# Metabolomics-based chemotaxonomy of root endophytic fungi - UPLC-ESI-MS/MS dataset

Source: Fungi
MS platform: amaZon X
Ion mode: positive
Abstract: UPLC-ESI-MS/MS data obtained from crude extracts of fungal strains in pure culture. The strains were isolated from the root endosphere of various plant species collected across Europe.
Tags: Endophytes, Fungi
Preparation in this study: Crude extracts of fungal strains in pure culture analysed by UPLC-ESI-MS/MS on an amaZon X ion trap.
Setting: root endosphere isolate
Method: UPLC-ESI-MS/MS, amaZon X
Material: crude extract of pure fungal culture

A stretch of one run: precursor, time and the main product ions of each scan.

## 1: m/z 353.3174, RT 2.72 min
{"mz_array": [341.818, 336.653, 336.163, 334.227, 315.830, 308.128, 307.126, 285.044, 236.117, 219.025],
 "intensity_array": [57, 49, 42, 136, 37, 113, 999, 45, 38, 246]}

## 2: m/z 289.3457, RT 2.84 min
{"mz_array": [271.060, 270.248, 269.189, 261.084, 256.158, 243.182, 203.053, 199.144, 175.105, 123.018],
 "intensity_array": [999, 282, 917, 536, 307, 544, 266, 302, 439, 233]}

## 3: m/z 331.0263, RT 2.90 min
{"mz_array": [313.913, 313.326, 313.119, 312.015, 311.268, 304.085, 255.210, 237.173, 236.052, 169.023],
 "intensity_array": [177, 346, 999, 131, 267, 79, 77, 72, 84, 90]}

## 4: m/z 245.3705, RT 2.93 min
{"mz_array": [229.075, 226.141, 217.070, 202.807, 200.125, 199.008, 197.053, 187.110, 131.147, 120.115],
 "intensity_array": [349, 301, 691, 283, 220, 270, 386, 562, 266, 999]}

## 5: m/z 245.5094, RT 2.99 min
{"mz_array": [228.996, 228.076, 227.128, 226.102, 221.812, 217.099, 202.977, 199.103, 173.001, 120.138],
 "intensity_array": [384, 378, 568, 405, 469, 827, 319, 384, 323, 999]}

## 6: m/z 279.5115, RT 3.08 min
{"mz_array": [261.030, 259.995, 250.126, 220.007, 219.019, 209.120, 208.108, 177.074, 163.108, 149.135],
 "intensity_array": [381, 243, 212, 611, 999, 304, 523, 250, 249, 222]}

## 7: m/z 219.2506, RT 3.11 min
{"mz_array": [201.198, 199.102, 191.030, 189.099, 186.872, 172.897, 170.932, 157.053, 140.999, 127.015],
 "intensity_array": [177, 484, 999, 194, 189, 158, 304, 234, 290, 178]}

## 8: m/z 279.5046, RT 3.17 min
{"mz_array": [271.079, 261.049, 260.061, 219.954, 219.035, 209.093, 208.129, 191.102, 177.089, 131.062],
 "intensity_array": [155, 167, 207, 232, 999, 251, 441, 185, 237, 174]}

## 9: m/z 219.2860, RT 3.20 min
{"mz_array": [217.064, 203.991, 199.975, 199.073, 196.976, 189.055, 161.093, 159.012, 146.944, 121.161],
 "intensity_array": [613, 741, 999, 640, 693, 832, 828, 728, 854, 673]}

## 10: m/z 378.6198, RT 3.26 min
{"mz_array": [359.195, 340.983, 315.110, 296.105, 253.202, 251.129, 249.096, 199.041, 195.114, 157.106],
 "intensity_array": [512, 409, 336, 999, 351, 536, 387, 413, 418, 315]}

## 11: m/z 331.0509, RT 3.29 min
{"mz_array": [314.075, 313.371, 313.133, 312.088, 311.249, 295.253, 237.183, 219.044, 181.127, 169.066],
 "intensity_array": [115, 53, 999, 79, 139, 54, 50, 108, 46, 139]}

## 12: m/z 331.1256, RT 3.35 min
{"mz_array": [314.084, 313.382, 313.105, 312.213, 311.947, 311.190, 285.038, 237.020, 235.964, 169.028],
 "intensity_array": [140, 61, 999, 55, 85, 111, 85, 60, 50, 141]}

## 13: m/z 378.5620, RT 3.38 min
{"mz_array": [369.673, 361.075, 359.141, 349.384, 326.950, 322.093, 315.709, 296.095, 249.021, 195.068],
 "intensity_array": [999, 818, 939, 377, 378, 411, 419, 903, 473, 405]}

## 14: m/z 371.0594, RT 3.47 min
{"mz_array": [354.046, 353.171, 352.077, 351.863, 351.007, 307.098, 259.065, 236.006, 177.058, 133.050],
 "intensity_array": [121, 134, 120, 104, 158, 999, 145, 650, 159, 106]}

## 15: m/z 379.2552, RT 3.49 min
{"mz_array": [372.831, 362.083, 361.176, 360.238, 359.906, 322.055, 315.176, 309.085, 296.117, 252.123],
 "intensity_array": [871, 999, 963, 592, 686, 802, 978, 594, 754, 719]}

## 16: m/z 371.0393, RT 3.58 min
{"mz_array": [362.654, 355.001, 354.074, 353.180, 307.123, 283.140, 235.968, 177.035, 147.053, 133.074],
 "intensity_array": [139, 127, 159, 131, 999, 156, 529, 271, 146, 262]}

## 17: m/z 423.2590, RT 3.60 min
{"mz_array": [413.313, 407.270, 405.148, 404.016, 401.163, 392.987, 376.824, 362.127, 359.105, 339.066],
 "intensity_array": [484, 576, 579, 999, 404, 450, 440, 400, 400, 390]}

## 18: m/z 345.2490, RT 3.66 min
{"mz_array": [328.017, 327.163, 314.091, 313.099, 307.212, 170.088, 169.080],
 "intensity_array": [22, 132, 183, 999, 17, 16, 178]}

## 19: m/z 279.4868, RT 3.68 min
{"mz_array": [252.111, 233.992, 220.057, 219.034, 209.101, 208.051, 191.115, 149.055, 145.164, 131.168],
 "intensity_array": [149, 183, 182, 999, 162, 606, 128, 136, 132, 160]}

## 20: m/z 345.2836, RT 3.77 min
{"mz_array": [328.163, 327.147, 326.210, 325.048, 314.074, 313.088, 307.116, 227.051, 170.062, 169.058],
 "intensity_array": [29, 360, 43, 41, 176, 999, 103, 32, 31, 97]}

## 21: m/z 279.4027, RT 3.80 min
{"mz_array": [260.042, 219.991, 219.019, 209.096, 208.049, 207.016, 191.131, 177.137, 173.084, 149.076],
 "intensity_array": [222, 406, 999, 407, 902, 240, 331, 383, 420, 481]}

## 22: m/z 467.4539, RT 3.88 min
{"mz_array": [456.335, 452.210, 451.078, 449.966, 445.657, 433.155, 423.215, 408.335, 334.119, 277.141],
 "intensity_array": [357, 327, 432, 513, 414, 617, 999, 367, 631, 342]}

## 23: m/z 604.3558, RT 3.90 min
{"mz_array": [507.172, 490.142, 489.189, 461.194, 443.228, 360.156, 326.169, 261.078, 227.113, 197.167],
 "intensity_array": [37, 271, 999, 156, 47, 90, 125, 56, 59, 48]}

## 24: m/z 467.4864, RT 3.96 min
{"mz_array": [456.900, 451.240, 449.202, 448.337, 446.983, 436.473, 435.106, 431.994, 423.163, 420.503],
 "intensity_array": [437, 523, 702, 542, 353, 530, 380, 402, 999, 364]}

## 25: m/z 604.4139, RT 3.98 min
{"mz_array": [586.231, 572.853, 566.884, 491.162, 490.188, 489.177, 471.333, 461.222, 360.166, 326.148],
 "intensity_array": [77, 54, 88, 57, 220, 999, 65, 65, 155, 108]}

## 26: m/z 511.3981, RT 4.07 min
{"mz_array": [501.491, 495.420, 495.100, 493.206, 475.869, 467.172, 448.973, 414.178, 390.079, 361.182],
 "intensity_array": [182, 189, 324, 198, 167, 999, 211, 252, 213, 263]}

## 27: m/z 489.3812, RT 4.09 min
{"mz_array": [445.237, 401.174, 383.127, 283.170, 239.105, 221.111, 215.129, 189.045, 177.078, 145.057],
 "intensity_array": [999, 446, 444, 337, 491, 300, 352, 344, 512, 500]}

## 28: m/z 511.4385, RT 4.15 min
{"mz_array": [495.076, 494.028, 493.183, 492.102, 474.706, 473.892, 469.204, 467.196, 464.905, 423.175],
 "intensity_array": [639, 669, 649, 516, 508, 611, 505, 999, 476, 505]}

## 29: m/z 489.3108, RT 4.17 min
{"mz_array": [471.174, 470.045, 454.034, 453.093, 445.200, 339.168, 295.098, 239.095, 189.042, 177.134],
 "intensity_array": [383, 416, 314, 487, 999, 284, 350, 303, 601, 435]}

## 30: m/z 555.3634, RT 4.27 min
{"mz_array": [539.027, 536.120, 517.829, 511.346, 511.163, 492.134, 491.223, 479.053, 449.130, 425.137],
 "intensity_array": [343, 346, 608, 406, 999, 472, 596, 410, 417, 444]}

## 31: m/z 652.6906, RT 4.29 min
{"mz_array": [616.188, 615.186, 441.202, 440.213, 409.239, 381.391, 314.176, 245.075, 244.116, 227.066],
 "intensity_array": [36, 49, 138, 999, 63, 52, 32, 116, 714, 97]}

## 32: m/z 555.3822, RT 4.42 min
{"mz_array": [537.990, 536.016, 511.239, 497.217, 492.194, 491.271, 440.215, 343.200, 326.133, 325.222],
 "intensity_array": [262, 261, 229, 241, 365, 999, 326, 323, 371, 435]}

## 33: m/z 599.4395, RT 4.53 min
{"mz_array": [582.054, 565.303, 564.036, 555.141, 554.597, 532.699, 523.891, 510.135, 456.149, 449.117],
 "intensity_array": [638, 706, 950, 868, 999, 591, 696, 708, 644, 649]}

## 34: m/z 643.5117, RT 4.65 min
{"mz_array": [632.403, 625.854, 625.184, 624.254, 620.548, 607.010, 605.938, 599.245, 598.247, 447.147],
 "intensity_array": [934, 751, 821, 710, 677, 732, 999, 872, 694, 810]}

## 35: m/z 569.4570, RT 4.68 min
{"mz_array": [553.217, 552.351, 551.170, 550.073, 544.863, 537.209, 533.927, 532.985, 531.826, 326.154],
 "intensity_array": [702, 626, 730, 533, 618, 579, 638, 802, 999, 546]}

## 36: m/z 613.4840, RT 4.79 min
{"mz_array": [603.669, 597.179, 596.329, 595.089, 594.211, 577.952, 576.174, 569.359, 567.023, 548.674],
 "intensity_array": [573, 999, 535, 987, 971, 672, 614, 633, 895, 481]}

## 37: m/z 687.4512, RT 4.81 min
{"mz_array": [670.246, 669.265, 668.241, 656.759, 652.125, 643.230, 634.854, 629.257, 625.219, 538.297],
 "intensity_array": [665, 999, 952, 397, 439, 437, 646, 771, 406, 478]}

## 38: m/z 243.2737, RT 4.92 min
{"mz_array": [224.866, 223.057, 218.868, 216.046, 200.067, 190.215, 189.147, 174.121, 172.084, 161.074],
 "intensity_array": [100, 116, 262, 999, 258, 159, 103, 277, 773, 125]}

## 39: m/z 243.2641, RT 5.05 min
{"mz_array": [227.029, 224.994, 224.057, 223.071, 216.033, 199.993, 186.078, 183.968, 171.986, 168.094],
 "intensity_array": [292, 303, 291, 999, 301, 506, 900, 431, 592, 891]}

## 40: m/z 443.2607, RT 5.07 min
{"mz_array": [434.241, 433.120, 426.266, 425.684, 425.186, 424.037, 415.207, 399.218, 397.903, 236.015],
 "intensity_array": [614, 628, 879, 460, 483, 999, 587, 484, 584, 474]}

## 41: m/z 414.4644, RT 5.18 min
{"mz_array": [412.324, 399.311, 398.289, 397.345, 396.255, 367.897, 344.276, 343.277, 157.081, 155.097],
 "intensity_array": [862, 368, 337, 173, 999, 151, 153, 414, 160, 157]}

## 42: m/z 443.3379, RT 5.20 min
{"mz_array": [427.270, 426.345, 426.062, 425.149, 424.133, 416.151, 406.039, 399.221, 260.236, 230.047],
 "intensity_array": [573, 668, 378, 999, 441, 314, 325, 478, 561, 368]}

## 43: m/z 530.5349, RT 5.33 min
{"mz_array": [521.233, 520.304, 520.092, 514.193, 512.150, 376.221, 371.265, 302.073, 230.113, 229.098],
 "intensity_array": [88, 82, 77, 118, 125, 473, 78, 229, 113, 999]}

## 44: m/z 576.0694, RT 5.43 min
{"mz_array": [574.300, 559.420, 558.395, 557.699, 557.037, 556.161, 546.243, 415.325, 414.336, 396.370],
 "intensity_array": [58, 82, 111, 39, 49, 60, 49, 223, 999, 67]}

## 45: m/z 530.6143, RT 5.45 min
{"mz_array": [520.222, 513.254, 512.194, 511.909, 511.182, 492.908, 459.161, 419.152, 376.163, 229.114],
 "intensity_array": [304, 279, 410, 296, 346, 303, 289, 336, 301, 999]}

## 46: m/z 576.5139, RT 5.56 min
{"mz_array": [560.303, 559.281, 558.756, 558.322, 557.207, 415.412, 414.297, 398.283, 396.257, 378.350],
 "intensity_array": [129, 416, 71, 999, 92, 120, 464, 97, 71, 165]}

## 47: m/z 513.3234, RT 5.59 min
{"mz_array": [511.190, 495.136, 476.164, 465.901, 415.129, 414.184, 396.187, 344.198, 254.121, 245.066],
 "intensity_array": [999, 446, 299, 224, 281, 325, 556, 334, 190, 759]}

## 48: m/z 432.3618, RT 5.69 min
{"mz_array": [430.298, 428.309, 415.207, 414.307, 413.219, 412.260, 269.196, 251.148, 209.143, 126.139],
 "intensity_array": [999, 240, 436, 509, 267, 319, 213, 955, 183, 158]}

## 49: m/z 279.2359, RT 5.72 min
{"mz_array": [259.052, 243.116, 219.065, 208.061, 207.091, 181.000, 177.057, 149.089, 135.080, 121.091],
 "intensity_array": [217, 180, 421, 999, 239, 243, 473, 277, 182, 231]}

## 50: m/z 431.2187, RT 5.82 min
{"mz_array": [359.296, 358.306, 357.412, 357.260, 356.273, 343.216, 342.236, 340.355, 184.994, 150.066],
 "intensity_array": [299, 999, 126, 647, 266, 111, 202, 143, 65, 112]}

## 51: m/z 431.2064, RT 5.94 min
{"mz_array": [413.227, 412.312, 359.278, 358.312, 357.306, 356.245, 342.248, 341.105, 340.211, 328.315],
 "intensity_array": [183, 272, 274, 999, 708, 363, 149, 111, 258, 134]}

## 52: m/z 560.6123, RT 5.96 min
{"mz_array": [551.167, 543.320, 542.327, 459.460, 426.259, 400.288, 399.311, 398.323, 381.315, 380.299],
 "intensity_array": [20, 43, 156, 19, 17, 38, 318, 999, 32, 85]}

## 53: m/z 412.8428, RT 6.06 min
{"mz_array": [398.193, 397.278, 396.245, 395.292, 394.400, 394.221, 380.302, 150.187, 143.051, 128.112],
 "intensity_array": [164, 702, 202, 280, 228, 999, 140, 138, 327, 138]}

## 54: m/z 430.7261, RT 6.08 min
{"mz_array": [414.272, 413.509, 413.282, 412.315, 411.270, 358.286, 357.283, 356.312, 342.322, 328.287],
 "intensity_array": [68, 35, 358, 999, 79, 135, 116, 92, 51, 37]}

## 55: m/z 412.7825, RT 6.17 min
{"mz_array": [397.267, 396.235, 395.251, 394.291, 382.311, 380.159, 251.201, 208.010, 197.991, 178.959],
 "intensity_array": [138, 371, 146, 999, 104, 68, 68, 78, 61, 67]}

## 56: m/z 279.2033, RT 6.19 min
{"mz_array": [259.283, 258.960, 252.022, 219.989, 219.028, 208.202, 191.090, 166.961, 131.057, 109.031],
 "intensity_array": [347, 391, 325, 635, 999, 775, 366, 617, 346, 372]}

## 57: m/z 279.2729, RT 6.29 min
{"mz_array": [259.958, 219.017, 217.941, 209.130, 208.145, 200.991, 191.163, 177.019, 173.928, 135.119],
 "intensity_array": [308, 882, 276, 363, 999, 315, 326, 390, 243, 287]}

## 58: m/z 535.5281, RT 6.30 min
{"mz_array": [531.940, 519.266, 517.381, 516.082, 503.492, 503.116, 473.869, 446.898, 412.500, 279.192],
 "intensity_array": [318, 322, 313, 435, 277, 289, 271, 270, 283, 999]}

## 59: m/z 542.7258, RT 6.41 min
{"mz_array": [442.365, 441.326, 440.346, 398.331, 382.338, 381.353, 380.329, 366.370, 204.173, 150.141],
 "intensity_array": [61, 329, 999, 21, 14, 68, 157, 27, 12, 14]}

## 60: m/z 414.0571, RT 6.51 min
{"mz_array": [412.263, 397.250, 396.390, 396.240, 395.289, 269.190, 267.257, 209.047, 195.066, 164.169],
 "intensity_array": [585, 307, 273, 999, 158, 122, 135, 132, 165, 113]}
